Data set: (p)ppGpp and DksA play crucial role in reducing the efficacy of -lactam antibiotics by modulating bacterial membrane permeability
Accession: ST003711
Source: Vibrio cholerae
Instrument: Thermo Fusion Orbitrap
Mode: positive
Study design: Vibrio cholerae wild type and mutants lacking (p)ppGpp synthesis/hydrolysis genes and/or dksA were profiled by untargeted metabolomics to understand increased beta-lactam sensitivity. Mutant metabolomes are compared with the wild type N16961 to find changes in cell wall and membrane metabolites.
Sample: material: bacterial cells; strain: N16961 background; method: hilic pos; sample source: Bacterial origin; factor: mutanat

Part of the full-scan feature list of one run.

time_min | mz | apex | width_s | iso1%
1.08 | 393.748 | 4.0e4 | 7 | -
1.08 | 540.029 | 3.9e4 | 7 | -
1.08 | 405.274 | 3.8e4 | 7 | -
1.08 | 284.295 | 2.4e4 | 11 | -
1.08 | 375.250 | 2.2e4 | 12 | -
1.11 | 796.569 | 6.4e4 | 7 | -
1.11 | 357.240 | 6.1e4 | 7 | -
1.11 | 665.494 | 5.3e4 | 7 | -
1.11 | 624.629 | 5.2e4 | 12 | -
1.11 | 625.632 | 3.8e4 | 7 | -
1.11 | 663.479 | 2.7e4 | 5 | -
1.11 | 430.210 | 2.4e4 | 9 | -
1.11 | 797.413 | 2.3e4 | 12 | -
1.14 | 526.410 | 5.9e4 | 7 | -
1.14 | 515.264 | 5.1e4 | 7 | -
1.14 | 864.699 | 4.6e4 | 16 | 81
1.14 | 531.259 | 4.0e4 | 5 | -
1.16 | 548.374 | 5.9e4 | 9 | 61
1.16 | 431.207 | 5.5e4 | 7 | -
1.16 | 339.289 | 3.9e4 | 11 | -
1.16 | 269.129 | 3.4e4 | 7 | -
1.16 | 365.919 | 2.6e4 | 7 | -
1.16 | 374.244 | 2.1e4 | 11 | -
1.19 | 533.274 | 6.2e4 | 7 | -
1.19 | 456.793 | 5.7e4 | 7 | 44
1.19 | 297.133 | 4.4e4 | 9 | -
1.19 | 571.230 | 4.2e4 | 7 | -
1.19 | 629.401 | 3.7e4 | 7 | -
1.19 | 353.222 | 3.0e4 | 14 | -
1.19 | 139.112 | 2.0e4 | 18 | -
1.19 | 251.164 | 1.9e4 | 7 | -
1.22 | 112.896 | 6.5e4 | 11 | -
1.22 | 74.097 | 5.7e4 | 12 | -
1.22 | 464.228 | 4.3e4 | 7 | -
1.22 | 872.546 | 3.5e4 | 12 | -
1.22 | 123.080 | 3.4e4 | 7 | -
1.22 | 181.028 | 2.4e4 | 18 | -
1.22 | 285.170 | 2.3e4 | 7 | -
1.22 | 309.227 | 1.8e4 | 5 | -
1.22 | 490.264 | 1.7e4 | 7 | -
1.22 | 813.568 | 1.7e4 | 9 | -
1.22 | 234.917 | 1.7e4 | 7 | -
1.22 | 318.191 | 1.6e4 | 7 | -
1.22 | 308.243 | 1.6e4 | 9 | -
1.22 | 367.238 | 1.1e4 | 7 | -
1.22 | 157.122 | 1.0e4 | 9 | -
1.22 | 273.243 | 9.5e3 | 9 | -
1.25 | 824.591 | 5.7e4 | 7 | -
1.25 | 357.131 | 3.9e4 | 7 | -
1.25 | 505.312 | 3.8e4 | 7 | -
1.25 | 403.173 | 3.5e4 | 7 | -
1.25 | 760.512 | 3.1e4 | 7 | -
1.25 | 244.191 | 2.3e4 | 7 | -
1.25 | 271.526 | 2.0e4 | 7 | -
1.25 | 333.300 | 1.9e4 | 9 | -
1.25 | 313.214 | 1.9e4 | 7 | -
1.28 | 756.495 | 3.0e4 | 30 | -
1.28 | 315.204 | 2.2e4 | 11 | -
1.34 | 346.223 | 6.0e4 | 9 | -
1.34 | 585.375 | 5.8e4 | 7 | -
1.34 | 525.354 | 3.5e4 | 7 | -
1.34 | 758.497 | 2.9e4 | 7 | -
1.34 | 430.961 | 2.6e4 | 7 | -
1.34 | 763.492 | 1.9e4 | 7 | -
1.37 | 678.508 | 6.7e4 | 11 | -
1.37 | 604.527 | 6.1e4 | 7 | -
1.37 | 466.535 | 6.1e4 | 7 | -
1.37 | 562.343 | 5.9e4 | 7 | 55
1.37 | 645.937 | 5.7e4 | 5 | 109
1.37 | 694.422 | 5.7e4 | 5 | 92
1.37 | 520.333 | 5.5e4 | 7 | -
1.37 | 564.359 | 5.5e4 | 5 | -
1.37 | 344.228 | 5.0e4 | 9 | -
1.37 | 214.253 | 5.0e4 | 5 | -
1.37 | 648.381 | 4.9e4 | 5 | -
1.37 | 692.408 | 4.9e4 | 5 | -
1.37 | 457.411 | 4.8e4 | 7 | -
1.37 | 738.449 | 4.7e4 | 5 | -
1.37 | 337.104 | 4.7e4 | 7 | -
1.37 | 650.476 | 4.6e4 | 9 | -
1.37 | 724.511 | 3.9e4 | 5 | -
1.37 | 494.325 | 3.8e4 | 7 | -
1.37 | 722.544 | 3.7e4 | 11 | -
1.37 | 616.835 | 3.6e4 | 7 | -
1.37 | 316.321 | 3.6e4 | 7 | -
1.37 | 652.413 | 3.5e4 | 5 | -
1.37 | 604.354 | 3.5e4 | 5 | -
1.37 | 638.847 | 3.4e4 | 7 | 63
1.37 | 497.236 | 3.1e4 | 5 | -
1.37 | 736.433 | 3.1e4 | 5 | -
1.37 | 722.497 | 3.1e4 | 9 | -
1.37 | 437.314 | 3.1e4 | 7 | -
1.37 | 748.560 | 3.1e4 | 14 | 58
1.37 | 594.822 | 2.9e4 | 7 | -
1.37 | 453.209 | 2.9e4 | 7 | -
1.37 | 710.473 | 2.6e4 | 11 | -
1.37 | 541.262 | 2.4e4 | 5 | -
1.37 | 423.298 | 2.4e4 | 5 | -
1.37 | 516.301 | 1.8e4 | 7 | -
1.37 | 731.465 | 1.6e4 | 11 | -
